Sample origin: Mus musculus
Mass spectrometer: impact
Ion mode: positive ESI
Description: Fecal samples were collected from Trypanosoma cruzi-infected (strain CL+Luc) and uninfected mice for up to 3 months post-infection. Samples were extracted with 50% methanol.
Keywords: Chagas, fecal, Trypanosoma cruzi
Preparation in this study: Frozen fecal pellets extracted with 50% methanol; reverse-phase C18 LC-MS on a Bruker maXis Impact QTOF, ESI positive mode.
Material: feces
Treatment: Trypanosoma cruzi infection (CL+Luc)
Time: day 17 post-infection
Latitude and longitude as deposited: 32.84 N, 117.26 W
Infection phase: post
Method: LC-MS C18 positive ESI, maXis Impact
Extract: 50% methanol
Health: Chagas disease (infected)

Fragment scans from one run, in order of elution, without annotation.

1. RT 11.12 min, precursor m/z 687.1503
ion 117.0963: 5
ion 380.2506: 5
ion 409.2700: 7
ion 438.2915: 6
ion 447.2951: 7
ion 467.3123: 6
ion 496.3342: 5
ion 505.3390: 5
ion 563.3798: 5
ion 621.4205: 6
ion 667.4598: 7
ion 667.7938: 7
ion 679.4599: 6
ion 687.1401: 100

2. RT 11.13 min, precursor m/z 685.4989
ion 117.0961: 32
ion 389.2540: 50
ion 409.2699: 38
ion 438.2902: 45
ion 447.2943: 52
ion 467.3135: 45
ion 496.3318: 35
ion 505.3374: 40
ion 563.3782: 41
ion 621.4221: 48
ion 679.4622: 45
ion 682.1333: 46
ion 682.4648: 100
ion 682.8021: 40

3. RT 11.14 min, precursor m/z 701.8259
ion 117.0959: 78
ion 389.2541: 68
ion 409.2698: 69
ion 431.2832: 88
ion 433.2793: 72
ion 438.2900: 69
ion 447.2945: 100
ion 460.3032: 79
ion 467.3107: 81
ion 489.3248: 79
ion 491.3209: 64
ion 505.3370: 65
ion 621.4193: 72
ion 679.4610: 84

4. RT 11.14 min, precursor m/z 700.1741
ion 117.0960: 77
ion 175.1375: 74
ion 431.2821: 76
ion 433.2782: 81
ion 438.2905: 100
ion 447.2950: 96
ion 460.3027: 91
ion 489.3223: 89
ion 491.3200: 75
ion 505.3351: 84
ion 549.3625: 69
ion 563.3796: 77
ion 665.4470: 75
ion 679.4625: 87

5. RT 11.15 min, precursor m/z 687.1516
ion 117.0969: 55
ion 175.1378: 54
ion 186.1288: 46
ion 380.2499: 65
ion 389.2523: 82
ion 409.2697: 78
ion 438.2912: 94
ion 447.2955: 97
ion 467.3126: 100
ion 496.3333: 68
ion 505.3376: 81
ion 563.3787: 76
ion 621.4193: 84
ion 679.4619: 91

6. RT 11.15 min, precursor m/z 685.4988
ion 117.0960: 61
ion 380.2503: 55
ion 389.2550: 67
ion 409.2702: 73
ion 438.2915: 79
ion 447.2939: 100
ion 467.3105: 85
ion 467.8148: 51
ion 496.3337: 68
ion 505.3382: 76
ion 563.3778: 95
ion 621.4207: 80
ion 679.4607: 95
ion 682.4630: 86

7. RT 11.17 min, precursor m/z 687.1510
ion 117.0958: 50
ion 380.2492: 63
ion 389.2542: 69
ion 409.2697: 93
ion 438.2903: 97
ion 438.7923: 48
ion 447.2951: 100
ion 467.3116: 84
ion 496.3317: 67
ion 505.3359: 75
ion 525.3523: 54
ion 563.3790: 68
ion 621.4193: 82
ion 679.4617: 81

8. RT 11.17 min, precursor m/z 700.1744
ion 117.0959: 89
ion 175.1376: 73
ion 389.2532: 80
ion 431.2824: 83
ion 438.2901: 78
ion 447.2939: 100
ion 489.3237: 82
ion 491.3197: 73
ion 563.3772: 78
ion 621.4176: 79
ion 665.4467: 76
ion 679.4583: 92
ion 696.7125: 83
ion 696.9648: 90

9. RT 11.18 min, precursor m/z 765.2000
ion 117.0957: 3
ion 380.2483: 3
ion 409.2671: 3
ion 438.2888: 3
ion 439.2829: 3
ion 467.3071: 3
ion 468.3031: 3
ion 496.3284: 3
ion 497.3226: 3
ion 526.3465: 3
ion 621.4197: 3
ion 679.4595: 3
ion 737.5054: 3
ion 765.1887: 100

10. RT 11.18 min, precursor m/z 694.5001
ion 117.0960: 72
ion 175.1376: 68
ion 402.2627: 48
ion 409.2696: 50
ion 431.2844: 59
ion 433.2786: 65
ion 438.2914: 50
ion 447.2944: 71
ion 460.3019: 53
ion 467.3095: 52
ion 489.3237: 46
ion 505.3365: 62
ion 692.2253: 67
ion 692.4686: 100

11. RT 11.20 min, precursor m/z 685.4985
ion 117.0962: 60
ion 380.2482: 55
ion 389.2537: 72
ion 409.2693: 75
ion 438.2904: 80
ion 447.2950: 97
ion 467.3109: 74
ion 496.3312: 61
ion 505.3358: 88
ion 525.3522: 47
ion 563.3773: 82
ion 621.4180: 84
ion 679.4630: 100
ion 680.4644: 42

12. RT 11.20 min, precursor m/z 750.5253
ion 388.2481: 65
ion 409.2718: 73
ion 438.2867: 78
ion 446.2875: 71
ion 447.2961: 74
ion 467.3092: 72
ion 475.3095: 82
ion 504.3288: 71
ion 505.3358: 86
ion 563.3804: 79
ion 621.4167: 65
ion 679.4626: 74
ion 701.8163: 100
ion 737.5016: 92

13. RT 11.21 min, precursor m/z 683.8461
ion 380.2497: 66
ion 389.2531: 72
ion 409.2698: 81
ion 438.2896: 88
ion 438.7911: 45
ion 447.2951: 100
ion 467.3122: 82
ion 467.8124: 47
ion 496.3329: 79
ion 505.3367: 89
ion 525.3532: 50
ion 563.3768: 68
ion 621.4200: 82
ion 679.4605: 88

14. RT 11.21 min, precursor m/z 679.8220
ion 117.0963: 74
ion 175.1374: 50
ion 380.2465: 47
ion 389.2536: 75
ion 409.2703: 66
ion 438.2899: 80
ion 447.2945: 100
ion 467.3114: 67
ion 467.8116: 33
ion 496.3311: 59
ion 505.3387: 79
ion 525.3511: 36
ion 563.3778: 57
ion 621.4184: 53

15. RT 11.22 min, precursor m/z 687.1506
ion 117.0961: 54
ion 380.2489: 63
ion 389.2532: 77
ion 409.2699: 84
ion 438.2895: 100
ion 447.2939: 93
ion 467.3112: 89
ion 467.8114: 44
ion 496.3316: 73
ion 505.3361: 74
ion 525.3534: 58
ion 563.3781: 72
ion 621.4195: 77
ion 679.4604: 97

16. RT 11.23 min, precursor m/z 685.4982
ion 117.0962: 47
ion 380.2485: 53
ion 389.2531: 69
ion 409.2690: 78
ion 438.2905: 82
ion 447.2949: 100
ion 467.3107: 75
ion 467.8130: 42
ion 496.3308: 57
ion 505.3358: 73
ion 525.3527: 49
ion 563.3765: 74
ion 621.4180: 81
ion 679.4594: 83

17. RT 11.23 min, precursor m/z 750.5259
ion 117.0964: 94
ion 175.1374: 69
ion 417.2668: 78
ion 438.2930: 84
ion 446.2886: 84
ion 447.2942: 82
ion 467.3120: 74
ion 475.3081: 100
ion 504.3285: 77
ion 505.3338: 93
ion 562.3716: 68
ion 563.3800: 84
ion 679.4612: 83
ion 737.5010: 90

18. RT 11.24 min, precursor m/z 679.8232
ion 117.0958: 72
ion 175.1368: 50
ion 380.2481: 46
ion 389.2535: 76
ion 409.2697: 74
ion 409.7702: 37
ion 438.2905: 77
ion 447.2951: 100
ion 467.3114: 61
ion 467.8111: 37
ion 496.3311: 59
ion 505.3358: 81
ion 563.3782: 60
ion 621.4191: 56

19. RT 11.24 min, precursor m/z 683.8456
ion 117.0960: 48
ion 380.2485: 53
ion 389.2538: 74
ion 409.2689: 79
ion 438.2899: 81
ion 438.7928: 43
ion 447.2947: 100
ion 467.3113: 87
ion 496.3326: 80
ion 505.3364: 80
ion 525.3533: 50
ion 563.3773: 72
ion 621.4193: 80
ion 679.4600: 95

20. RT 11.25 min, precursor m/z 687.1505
ion 117.0959: 48
ion 380.2479: 61
ion 389.2525: 76
ion 409.2684: 88
ion 438.2886: 89
ion 447.2939: 100
ion 467.3115: 89
ion 467.8121: 45
ion 496.3318: 66
ion 505.3359: 78
ion 525.3531: 55
ion 563.3765: 71
ion 621.4175: 82
ion 679.4598: 96

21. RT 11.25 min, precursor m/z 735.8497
ion 117.0971: 64
ion 395.2519: 52
ion 409.2670: 55
ion 419.2614: 54
ion 424.2750: 52
ion 438.2902: 74
ion 447.2957: 54
ion 453.2976: 49
ion 467.3122: 48
ion 482.3167: 62
ion 679.4616: 53
ion 686.8063: 95
ion 687.1376: 100
ion 687.4703: 87

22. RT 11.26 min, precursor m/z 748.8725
ion 117.0959: 100
ion 175.1364: 88
ion 417.2671: 70
ion 446.2856: 74
ion 447.2932: 60
ion 467.3137: 67
ion 475.3065: 77
ion 504.3286: 64
ion 505.3355: 64
ion 533.3488: 59
ion 563.3745: 64
ion 621.4202: 64
ion 679.4578: 82
ion 737.4990: 71

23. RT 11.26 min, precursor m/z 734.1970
ion 117.0956: 68
ion 175.1363: 59
ion 389.2534: 55
ion 395.2546: 59
ion 424.2750: 52
ion 438.2879: 59
ion 447.2948: 54
ion 453.2928: 69
ion 467.3138: 59
ion 511.3355: 55
ion 679.4580: 58
ion 686.8025: 100
ion 687.1372: 94
ion 687.4738: 84

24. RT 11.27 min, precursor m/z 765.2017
ion 99.0857: 60
ion 409.2685: 100
ion 410.2589: 72
ion 438.2890: 76
ion 439.2773: 82
ion 447.2953: 82
ion 468.3029: 86
ion 497.3209: 85
ion 525.3483: 58
ion 555.3606: 64
ion 621.4157: 60
ion 679.4601: 67
ion 687.1317: 80
ion 737.4998: 79

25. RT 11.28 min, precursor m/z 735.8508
ion 117.0956: 65
ion 395.2538: 59
ion 409.2692: 54
ion 424.2741: 65
ion 438.2898: 59
ion 447.2948: 52
ion 453.2967: 71
ion 467.3094: 64
ion 482.3164: 84
ion 505.3357: 54
ion 621.4202: 58
ion 686.8038: 60
ion 687.1366: 100
ion 709.4704: 53

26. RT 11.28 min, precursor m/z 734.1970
ion 117.0955: 51
ion 175.1379: 51
ion 395.2510: 48
ion 409.2697: 64
ion 424.2755: 56
ion 438.2885: 47
ion 453.2938: 56
ion 467.3144: 47
ion 482.3179: 45
ion 511.3388: 48
ion 621.4194: 46
ion 686.8054: 77
ion 687.1393: 100
ion 687.4758: 48

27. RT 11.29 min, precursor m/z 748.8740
ion 117.0964: 100
ion 175.1379: 75
ion 409.2717: 54
ion 417.2702: 70
ion 438.2911: 56
ion 446.2854: 76
ion 447.2939: 63
ion 467.3116: 54
ion 475.3059: 59
ion 505.3365: 74
ion 533.3486: 58
ion 563.3763: 68
ion 679.4652: 61
ion 737.5012: 95

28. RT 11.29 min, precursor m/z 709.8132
ion 686.8054: 89
ion 687.1386: 100
ion 687.4730: 73
ion 687.8062: 38
ion 688.1426: 15
ion 688.4775: 4
ion 706.1508: 18
ion 706.4860: 24
ion 706.8184: 17
ion 707.1562: 6
ion 707.4780: 8
ion 707.7205: 11
ion 707.9743: 7
ion 708.2159: 5

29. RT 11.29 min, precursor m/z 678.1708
ion 117.0951: 37
ion 175.1371: 32
ion 380.2488: 49
ion 389.2513: 49
ion 409.2695: 71
ion 438.2897: 66
ion 447.2941: 63
ion 467.3101: 67
ion 496.3326: 45
ion 505.3363: 38
ion 525.3535: 31
ion 674.7009: 100
ion 674.9503: 91
ion 675.2011: 70

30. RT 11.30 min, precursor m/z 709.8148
ion 686.8052: 100
ion 687.1397: 100
ion 687.4757: 82
ion 687.8096: 38
ion 688.1429: 14
ion 688.4799: 4
ion 706.1521: 24
ion 706.4860: 35
ion 706.8195: 21
ion 707.1525: 9
ion 707.4781: 9
ion 707.7202: 8
ion 707.9728: 8
ion 708.2234: 6
